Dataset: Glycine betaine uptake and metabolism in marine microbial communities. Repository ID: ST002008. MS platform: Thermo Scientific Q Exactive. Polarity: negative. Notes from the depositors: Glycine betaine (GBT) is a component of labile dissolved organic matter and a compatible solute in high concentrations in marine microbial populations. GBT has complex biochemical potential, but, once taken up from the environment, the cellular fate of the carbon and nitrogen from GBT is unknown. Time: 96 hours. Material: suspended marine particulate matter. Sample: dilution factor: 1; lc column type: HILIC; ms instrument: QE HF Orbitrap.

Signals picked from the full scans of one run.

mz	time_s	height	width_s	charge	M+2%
314.8644	831	3.2e6	14	1	24
97.9582	832	6.9e6	14	-	-
79.9560	832	3.3e6	15	-	-
195.9263	832	2.5e6	14	-	-
330.8418	832	1.5e6	14	-	-
292.8949	832	1.1e6	9	-	-
60.8694	832	9.6e5	7	-	-
107.0351	833	1.8e6	7	-	-
176.9160	833	1.8e6	14	-	-
96.9414	833	1.2e6	11	-	-
96.7137	833	1.1e6	8	-	-
97.2048	833	1.1e6	9	-	-
145.0509	833	1.0e6	11	-	-
60.9829	833	1.6e6	11	-	-
106.0398	835	6.8e6	4	-	-
83.0238	835	2.2e6	4	-	-
109.0394	835	1.7e6	7	-	-
68.0129	835	8.8e5	8	-	-
60.9667	836	1.5e6	12	-	-
60.9918	838	8.1e8	540	1	-
61.9951	838	1.2e7	723	-	-
216.8965	838	1.2e6	20	-	-
136.9390	839	1.5e6	26	-	-
61.0166	840	1.0e6	18	-	-
61.0007	841	1.7e6	18	-	-
152.9166	841	8.6e5	24	-	-
118.9409	843	1.4e6	26	-	-
60.9878	846	7.9e6	20	-	-
88.9868	846	2.6e6	16	-	-
90.9701	850	1.1e6	10	-	-
60.9832	851	1.4e6	21	-	-
61.0009	851	8.9e5	3	-	-
60.9667	860	1.2e6	9	-	-
60.9828	866	1.2e6	7	-	-
60.9829	873	1.3e6	15	-	-
61.0010	874	1.1e6	12	-	-
61.0004	877	1.4e6	91	-	-
60.9666	880	9.5e5	8	-	-
61.0167	881	1.1e6	6	-	-
60.9879	882	8.0e6	238	-	-
106.0399	885	6.3e6	5	-	-
107.0351	885	2.2e6	5	-	-
132.0556	885	1.6e6	5	-	-
90.9701	885	1.4e6	43	-	-
145.0509	885	9.2e5	5	-	-
60.0079	886	1.8e6	64	-	-
61.0168	886	9.6e5	7	-	-
60.9831	894	1.2e6	28	-	-
106.0399	896	3.0e6	4	-	-
90.9701	896	1.5e6	15	-	-
106.0398	902	5.5e6	18	-	-
132.0556	902	1.3e6	10	-	-
60.9829	909	1.3e6	11	-	-
83.0238	910	1.5e6	25	-	-
90.9701	912	1.5e6	8	-	-
61.0013	916	1.1e6	5	-	-
90.9701	918	1.4e6	17	-	-
60.9828	918	1.4e6	10	-	-
106.0398	920	8.3e6	5	-	-
107.0351	920	2.9e6	8	-	-
91.0289	920	1.2e6	10	-	-
145.0509	920	1.1e6	6	-	-
116.9273	921	1.2e6	23	-	-
80.9639	922	1.1e6	17	-	-
60.9830	922	9.6e5	9	-	-
60.0079	923	1.7e6	14	1	-
60.9942	927	1.6e7	4	-	-
60.9830	933	1.1e6	11	-	-
90.9701	936	1.4e6	4	-	-
209.0086	942	1.1e6	10	-	-
90.9701	943	1.6e6	10	-	-
60.9833	943	1.3e6	13	-	-
83.0238	945	1.9e6	6	-	-
109.0395	945	1.8e6	6	-	-
65.0133	945	1.0e6	5	-	-
106.0398	947	7.4e6	6	1	-
107.0351	947	2.5e6	6	-	-
145.0509	947	1.3e6	5	-	-
90.9701	949	1.5e6	4	-	-
60.9666	953	9.5e5	10	-	-
148.0505	955	9.3e5	5	-	-
90.9701	958	1.6e6	28	-	-
60.9829	959	1.5e6	6	-	-
74.9925	960	1.5e6	222	-	-
60.9667	966	8.9e5	8	-	-
60.0079	967	1.8e6	40	-	-
61.0004	967	1.3e6	47	-	-
83.0238	968	3.3e6	6	-	-
65.0132	968	2.6e6	5	-	-
148.0506	968	1.4e6	7	-	-
136.0505	968	1.3e6	7	-	-
68.0129	968	1.3e6	6	-	-
163.0616	968	1.2e6	6	-	-
106.0398	969	1.1e7	5	1	-
109.0395	969	3.2e6	6	-	-
145.0509	969	2.0e6	6	-	-
92.0242	969	1.2e6	5	-	-
122.0348	969	1.1e6	7	-	-
121.0508	969	8.5e5	5	-	-
107.0351	970	4.0e6	5	-	-
132.0556	970	2.0e6	5	1	-
91.0289	970	1.6e6	6	-	-
131.0352	970	1.0e6	9	-	-
120.0555	970	9.1e5	5	-	-
105.0446	970	8.6e5	5	-	-
60.9829	971	1.3e6	5	-	-
65.0132	974	2.0e6	4	-	-
68.0129	974	1.2e6	9	-	-
92.0242	974	9.4e5	9	-	-
61.0166	975	9.2e5	6	-	-
60.9666	976	1.4e6	7	-	-
60.9831	979	1.4e6	18	-	-
83.0238	979	1.7e6	7	-	-
61.0004	985	1.4e6	35	-	-
60.9957	986	7.5e6	67	-	-
60.9830	986	1.3e6	7	-	-
90.9701	993	1.7e6	17	-	-
61.0009	993	1.2e6	7	-	-
60.9668	996	1.3e6	8	-	-
106.0398	998	9.3e6	5	1	-
107.0351	998	3.8e6	6	-	-
132.0556	998	1.8e6	6	-	-
91.0289	998	1.3e6	8	-	-
145.0509	998	1.3e6	7	-	-
148.0505	998	1.1e6	4	-	-
131.0352	998	1.0e6	6	-	-
120.0555	998	1.0e6	4	-	-
136.0505	998	9.9e5	5	-	-
92.0241	998	9.3e5	5	-	-
105.0446	998	8.9e5	5	-	-
163.0616	998	8.8e5	6	-	-
122.0348	998	8.7e5	6	-	-
60.9830	1003	1.4e6	24	-	-
60.0079	1006	2.4e6	210	-	-
61.0007	1007	1.5e6	19	-	-
65.0132	1014	1.1e6	8	-	-
60.9957	1019	7.1e6	28	-	-
60.9832	1019	1.2e6	12	-	-
90.9701	1020	1.7e6	20	-	-
61.0014	1020	1.1e6	8	-	-
61.0009	1022	1.4e6	8	-	-
96.9589	1023	2.3e6	4	-	-
60.9828	1027	1.1e6	6	-	-
60.8695	1029	8.6e5	24	-	-
136.0505	1039	8.5e5	5	-	-
106.0398	1040	7.3e6	6	-	-
107.0351	1040	2.6e6	4	-	-
109.0395	1040	2.1e6	7	-	-
132.0556	1040	1.5e6	6	-	-
145.0509	1040	1.1e6	4	-	-
65.0133	1040	9.6e5	4	-	-
91.0289	1040	9.2e5	23	-	-
68.0129	1040	8.5e5	6	-	-
60.9830	1044	1.3e6	8	-	-
60.9666	1046	1.3e6	4	-	-
145.0509	1048	1.1e6	5	-	-
61.0008	1053	9.6e5	4	-	-
60.9829	1059	1.3e6	8	-	-
107.0351	1062	2.9e6	9	1	-
109.0395	1062	2.1e6	8	1	-
83.0238	1063	2.6e6	13	-	-
60.9668	1065	8.8e5	8	-	-
90.9701	1066	1.7e6	41	-	-
61.0165	1066	1.2e6	8	-	-
60.9666	1067	1.2e6	8	-	-
106.0399	1072	8.8e6	24	-	-
68.0129	1072	1.0e6	7	-	-
60.9830	1076	1.3e6	17	-	-
90.9701	1078	1.6e6	5	-	-
122.0348	1078	1.2e6	6	-	-
134.0349	1078	9.5e5	7	-	-
121.0508	1078	8.7e5	12	-	-
61.0007	1084	1.3e6	8	-	-
90.9701	1090	1.7e6	17	-	-
61.0004	1090	1.4e6	18	-	-
106.0399	1091	1.1e7	7	1	1
83.0238	1091	4.3e6	7	-	-
109.0395	1091	3.8e6	7	1	-
107.0351	1091	3.5e6	10	1	-
132.0556	1091	1.9e6	10	1	-
68.0129	1091	1.9e6	6	-	-
91.0289	1091	1.7e6	17	-	-
145.0509	1091	1.6e6	6	-	-
65.0133	1091	1.6e6	7	-	-
136.0505	1091	1.4e6	6	-	-
92.0242	1091	1.3e6	7	-	-
148.0506	1091	1.3e6	7	-	-
163.0616	1091	1.1e6	9	-	-
82.0286	1091	1.1e6	7	-	-
122.0348	1091	1.1e6	6	-	-
82.0398	1091	9.7e5	4	-	-
66.0085	1091	9.7e5	6	-	-
134.0349	1091	9.3e5	6	-	-
60.9831	1096	1.3e6	23	-	-
61.0005	1100	1.4e6	24	-	-
60.9827	1100	9.4e5	9	-	-
90.9701	1104	1.7e6	8	-	-
145.0509	1109	2.0e6	4	-	-
65.0132	1109	1.6e6	9	-	-
163.0616	1109	1.2e6	4	-	-
